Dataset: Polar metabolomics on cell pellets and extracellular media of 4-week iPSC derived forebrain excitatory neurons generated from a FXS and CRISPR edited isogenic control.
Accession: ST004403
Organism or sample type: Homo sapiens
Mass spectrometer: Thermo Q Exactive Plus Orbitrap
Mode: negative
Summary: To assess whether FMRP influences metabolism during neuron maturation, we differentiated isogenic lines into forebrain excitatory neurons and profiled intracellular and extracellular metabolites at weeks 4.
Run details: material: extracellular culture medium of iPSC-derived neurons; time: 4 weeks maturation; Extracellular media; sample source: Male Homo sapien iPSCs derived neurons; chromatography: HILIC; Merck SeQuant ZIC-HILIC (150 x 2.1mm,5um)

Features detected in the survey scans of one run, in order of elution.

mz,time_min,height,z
189.041,1.98,2.0e5,-
171.102,1.98,1.6e5,-
268.068,1.98,1.3e5,-
123.038,1.98,1.2e5,-
297.047,1.99,2.8e5,-
249.186,1.99,2.8e5,-
248.080,2.01,4.3e5,2
252.073,2.01,3.3e5,-
229.084,2.01,2.7e5,-
224.027,2.01,1.3e5,-
250.085,2.01,1.2e5,-
244.120,2.01,1.2e5,-
253.121,2.01,1.2e5,-
353.049,2.01,1.2e5,-
236.096,2.03,6.9e5,1
374.245,2.03,5.0e5,1
223.170,2.03,4.3e5,1
213.186,2.03,2.6e5,-
267.197,2.03,1.6e5,-
229.054,2.03,1.4e5,-
239.202,2.03,1.2e5,-
269.140,2.03,3.1e5,-
269.212,2.03,2.3e5,1
197.154,2.05,4.4e5,-
148.070,2.05,2.4e5,-
103.029,2.05,1.7e5,-
271.095,2.05,1.6e5,-
568.055,2.05,1.2e5,-
306.111,2.05,1.1e5,-
120.019,2.08,8.0e5,-
89.013,2.08,7.6e5,-
159.030,2.08,7.0e5,-
199.073,2.08,5.4e5,-
169.051,2.08,5.2e5,-
188.093,2.08,5.2e5,-
142.040,2.08,5.1e5,-
176.046,2.08,5.1e5,-
552.113,2.08,4.3e5,-
135.019,2.08,4.2e5,-
97.003,2.08,4.2e5,-
79.029,2.08,4.0e5,-
154.061,2.08,3.9e5,-
201.089,2.08,3.6e5,-
170.046,2.08,3.5e5,-
265.109,2.08,2.6e5,-
141.030,2.08,2.4e5,-
226.189,2.08,2.2e5,-
270.111,2.08,2.2e5,-
367.065,2.08,2.0e5,-
92.013,2.08,1.9e5,-
241.181,2.08,1.8e5,-
271.228,2.08,1.5e5,-
575.178,2.08,1.9e5,-
184.062,2.10,1.1e6,-
158.046,2.10,1.1e6,-
150.030,2.10,1.1e6,-
201.078,2.10,1.1e6,-
161.082,2.10,1.1e6,-
117.020,2.10,1.0e6,-
216.089,2.10,9.9e5,-
100.998,2.10,9.9e5,-
123.019,2.10,9.9e5,-
225.089,2.10,9.7e5,-
152.046,2.10,9.7e5,-
160.062,2.10,9.6e5,-
147.030,2.10,9.4e5,-
165.077,2.10,9.3e5,-
190.073,2.10,9.3e5,-
138.030,2.10,9.2e5,-
155.035,2.10,9.0e5,-
174.066,2.10,8.9e5,-
135.067,2.10,8.9e5,-
200.094,2.10,8.8e5,-
135.030,2.10,8.8e5,-
132.019,2.10,8.4e5,-
188.057,2.10,8.4e5,-
164.046,2.10,8.3e5,-
191.093,2.10,7.9e5,-
166.061,2.10,7.8e5,-
174.078,2.10,7.7e5,-
139.050,2.10,7.6e5,-
196.062,2.10,7.5e5,-
87.044,2.10,7.5e5,-
228.089,2.10,7.4e5,-
191.057,2.10,7.4e5,-
211.073,2.10,7.3e5,-
178.061,2.10,6.8e5,-
243.100,2.10,6.4e5,-
118.003,2.10,6.4e5,-
104.024,2.10,6.2e5,-
162.030,2.10,6.0e5,-
76.987,2.10,5.9e5,-
115.014,2.10,5.8e5,-
98.035,2.10,5.8e5,-
137.046,2.10,5.6e5,-
151.061,2.10,5.6e5,-
205.073,2.10,5.5e5,-
162.078,2.10,5.5e5,-
203.093,2.10,5.4e5,-
176.057,2.10,5.2e5,-
226.073,2.10,5.1e5,-
179.057,2.10,5.0e5,-
182.046,2.10,4.9e5,-
149.035,2.10,4.7e5,-
229.084,2.10,4.7e5,-
109.003,2.10,4.7e5,-
126.030,2.10,4.6e5,-
177.041,2.10,4.6e5,-
255.100,2.10,4.5e5,-
143.035,2.10,4.5e5,-
168.041,2.10,4.3e5,-
199.062,2.10,4.3e5,-
93.044,2.10,4.3e5,-
180.077,2.10,4.2e5,-
241.084,2.10,4.1e5,-
189.041,2.10,3.9e5,-
224.094,2.10,3.8e5,-
215.094,2.10,3.7e5,-
266.116,2.10,3.6e5,-
197.058,2.10,3.5e5,-
218.068,2.10,3.3e5,-
100.003,2.10,3.3e5,-
227.105,2.10,3.3e5,-
223.073,2.10,3.3e5,-
240.100,2.10,3.3e5,-
149.082,2.10,3.2e5,-
244.084,2.10,3.2e5,-
227.068,2.10,3.1e5,-
211.134,2.10,3.0e5,-
190.062,2.10,3.0e5,-
137.071,2.10,3.0e5,-
119.035,2.10,2.9e5,-
257.116,2.10,2.9e5,-
240.089,2.10,2.8e5,-
185.154,2.10,2.8e5,-
139.061,2.10,2.6e5,-
226.110,2.10,2.5e5,-
253.084,2.10,2.5e5,-
155.045,2.10,2.3e5,-
187.098,2.10,2.3e5,-
214.109,2.10,2.2e5,-
235.073,2.10,2.1e5,-
222.078,2.10,2.0e5,-
164.071,2.10,2.0e5,-
231.088,2.10,1.9e5,-
238.084,2.10,1.9e5,-
249.089,2.10,1.8e5,-
258.100,2.10,1.8e5,-
242.068,2.10,1.8e5,-
468.262,2.10,1.7e5,-
229.073,2.10,1.6e5,-
239.069,2.10,1.6e5,-
254.105,2.10,1.5e5,-
168.077,2.10,1.4e5,-
284.127,2.10,1.4e5,-
283.095,2.10,1.2e5,-
500.119,2.11,1.1e6,-
467.795,2.11,6.2e5,1
252.100,2.11,2.4e5,-
264.101,2.11,1.8e5,-
282.111,2.11,1.7e5,-
104.143,2.12,9.8e5,-
78.955,2.12,5.6e5,-
78.956,2.12,4.2e5,-
104.254,2.12,3.8e5,-
104.141,2.12,3.0e5,-
117.284,2.12,2.6e5,-
468.455,2.13,8.3e5,1
233.561,2.13,7.5e5,2
263.033,2.13,1.4e5,-
169.123,2.15,3.7e5,-
501.123,2.15,3.4e5,-
420.069,2.15,3.0e5,-
482.109,2.15,2.6e5,-
236.078,2.15,1.9e5,-
518.128,2.15,1.2e5,-
484.124,2.15,3.5e5,-
490.111,2.15,2.0e5,-
212.094,2.17,7.0e5,-
203.057,2.17,5.8e5,-
158.071,2.17,5.7e5,-
239.105,2.17,5.7e5,-
467.810,2.17,5.5e5,-
87.041,2.17,5.1e5,-
158.035,2.17,4.8e5,-
218.104,2.17,4.2e5,-
185.046,2.17,4.1e5,-
232.084,2.17,3.7e5,-
242.105,2.17,3.5e5,-
135.050,2.17,3.5e5,-
121.059,2.17,3.5e5,-
172.051,2.17,3.4e5,-
241.084,2.17,3.3e5,-
205.092,2.17,3.2e5,-
149.054,2.17,3.1e5,-
115.029,2.17,3.0e5,-
219.088,2.17,3.0e5,-
213.078,2.17,2.9e5,-
136.014,2.17,2.8e5,-
132.039,2.17,2.7e5,-
131.043,2.17,2.5e5,-
253.145,2.17,2.5e5,-
269.116,2.17,2.4e5,-
271.095,2.17,2.2e5,-
472.141,2.17,2.1e5,-
163.070,2.17,1.9e5,-
170.072,2.17,1.6e5,-
210.078,2.19,1.0e6,-
214.073,2.19,8.3e5,-
183.067,2.19,8.1e5,-
156.056,2.19,7.3e5,-
117.020,2.19,7.1e5,-
119.060,2.19,6.9e5,-
76.003,2.19,6.3e5,-
200.057,2.19,5.5e5,-
237.089,2.19,5.2e5,-
230.104,2.19,4.4e5,-
172.070,2.19,3.6e5,-
180.077,2.19,3.2e5,-
251.105,2.19,3.0e5,-
153.030,2.19,2.9e5,-
226.073,2.19,2.8e5,-
257.116,2.19,2.7e5,-
217.073,2.19,2.6e5,-
187.073,2.19,2.5e5,-
244.084,2.19,2.5e5,-
108.032,2.19,2.5e5,-
267.100,2.19,2.4e5,-
220.084,2.19,2.1e5,-
85.003,2.19,1.9e5,-
226.109,2.19,1.9e5,-
278.116,2.19,1.7e5,-
185.118,2.19,1.7e5,-
254.105,2.19,1.6e5,-
222.078,2.19,1.6e5,-
139.014,2.19,1.4e5,-
270.111,2.19,1.3e5,-
234.099,2.19,1.3e5,-
468.046,2.20,2.7e5,-
406.174,2.22,1.1e6,1
94.003,2.22,8.4e5,-
94.040,2.22,3.5e5,-
221.082,2.22,3.2e5,-
97.003,2.22,2.9e5,-
84.019,2.22,2.4e5,-
132.029,2.22,1.9e5,-
139.061,2.22,1.4e5,-
134.054,2.22,1.3e5,-
158.081,2.22,1.3e5,-
329.234,2.22,1.2e5,-
110.071,2.22,1.2e5,-
553.115,2.22,1.1e5,-
121.028,2.24,4.1e5,-
454.115,2.24,2.3e5,-
336.132,2.24,1.2e5,-
468.025,2.25,1.7e5,-
103.039,2.27,1.3e5,-
568.056,2.29,1.8e5,-
130.086,2.31,1.1e6,-
141.091,2.31,2.8e5,-
143.070,2.31,2.8e5,-
440.098,2.31,1.8e5,-
91.039,2.31,1.5e5,-
187.006,2.31,1.4e5,-
133.065,2.31,1.3e5,-
102.055,2.31,1.2e5,-
242.176,2.34,6.1e5,1
200.129,2.36,7.2e5,-
867.226,2.38,7.8e5,1
129.091,2.38,5.8e5,-
159.102,2.38,3.2e5,-
171.102,2.38,2.7e5,-
415.140,2.38,2.5e5,1
354.142,2.38,1.1e5,-
117.020,2.41,8.9e5,-
160.087,2.41,1.4e5,-
170.996,2.41,1.1e5,-
482.070,2.41,1.6e5,-
350.028,2.41,1.4e5,-
185.027,2.43,5.3e5,-
207.012,2.43,1.9e5,-
238.128,2.43,1.3e5,-
113.023,2.43,1.3e5,-
169.097,2.43,1.3e5,-
182.046,2.46,9.7e5,-
213.963,2.46,8.6e5,-
186.113,2.46,4.6e5,-
273.125,2.46,4.1e5,1
458.145,2.46,3.0e5,1
157.086,2.46,2.5e5,-
85.028,2.46,2.4e5,-
285.127,2.46,1.5e5,-
315.181,2.46,1.1e5,-
137.046,2.48,1.0e6,-
84.019,2.48,5.7e5,-
223.074,2.48,5.7e5,-
121.028,2.48,5.4e5,-
121.003,2.48,4.9e5,-
106.036,2.48,3.7e5,-
123.038,2.48,3.5e5,-
240.100,2.48,3.3e5,-
221.104,2.48,2.9e5,-
204.052,2.48,2.8e5,-
133.014,2.48,2.5e5,-
270.111,2.48,2.5e5,-
202.109,2.48,2.5e5,-
148.070,2.48,2.4e5,-
125.054,2.48,2.4e5,-
162.041,2.48,2.3e5,-
238.109,2.48,2.2e5,-
195.052,2.48,2.2e5,-
151.025,2.48,2.2e5,-
254.116,2.48,2.1e5,-
233.104,2.48,1.9e5,-
251.069,2.48,1.6e5,-
250.094,2.48,1.6e5,-
138.055,2.48,1.5e5,-
297.122,2.48,1.5e5,-
321.122,2.48,1.5e5,-
208.072,2.48,1.4e5,-
234.063,2.48,1.4e5,-
508.122,2.48,1.4e5,-
236.093,2.50,2.6e5,-
73.028,2.50,2.2e5,-
167.045,2.50,2.0e5,-
142.050,2.53,2.0e5,-
421.073,2.53,1.4e5,-
232.084,2.55,5.8e5,-
264.101,2.55,3.3e5,-
153.066,2.55,3.2e5,-
164.890,2.55,2.7e5,-
128.932,2.55,2.6e5,-
207.052,2.55,2.5e5,-
160.087,2.55,2.3e5,-
112.003,2.55,2.3e5,-
284.127,2.55,2.0e5,-
178.098,2.55,1.8e5,-
204.078,2.55,1.7e5,-
298.143,2.55,1.4e5,-
233.079,2.55,1.2e5,-
310.106,2.55,1.2e5,-
236.069,2.55,1.1e5,-
322.106,2.55,1.1e5,-
172.991,2.57,8.3e5,-
160.896,2.57,7.4e5,-
120.900,2.57,6.3e5,-
203.057,2.57,5.9e5,-
132.039,2.57,5.3e5,-
106.036,2.57,3.6e5,-
181.051,2.57,3.1e5,-
188.046,2.57,2.5e5,-
134.006,2.57,2.1e5,-
819.166,2.57,1.5e5,-
295.132,2.57,1.2e5,-
227.057,2.57,1.1e5,-
420.070,2.58,6.2e5,-
262.085,2.58,1.2e5,-
162.893,2.60,7.4e5,-
213.078,2.60,4.9e5,-
222.078,2.60,3.4e5,-
271.095,2.60,3.1e5,-
278.116,2.60,3.0e5,-
195.067,2.60,3.0e5,-
254.105,2.60,2.7e5,-
281.116,2.60,2.6e5,-
280.096,2.60,2.4e5,-
235.074,2.60,2.2e5,-
283.095,2.60,2.2e5,-
285.111,2.60,2.1e5,-
308.127,2.60,2.1e5,-
279.100,2.60,2.0e5,-
225.078,2.60,1.6e5,-
310.143,2.60,1.3e5,-
248.115,2.60,1.3e5,-
299.126,2.60,1.3e5,-
270.100,2.60,1.2e5,-
307.107,2.60,1.2e5,-
293.116,2.60,1.2e5,-
279.112,2.60,1.1e5,-
277.121,2.60,1.1e5,-
236.079,2.60,1.1e5,-
175.098,2.62,2.7e5,-
257.080,2.62,2.1e5,-
297.111,2.62,1.4e5,-
247.095,2.62,1.3e5,-
94.029,2.65,7.7e5,-
398.066,2.65,4.8e5,-
167.057,2.65,3.3e5,-
151.070,2.65,3.2e5,-
182.056,2.65,2.7e5,-
85.039,2.65,2.2e5,-
398.053,2.65,1.6e5,-
246.063,2.65,1.3e5,-
272.116,2.65,1.1e5,-
398.123,2.65,1.3e5,-
191.057,2.67,1.1e6,-
166.061,2.67,1.1e6,-
196.062,2.67,1.1e6,-
178.061,2.67,1.1e6,-
174.067,2.67,1.1e6,-
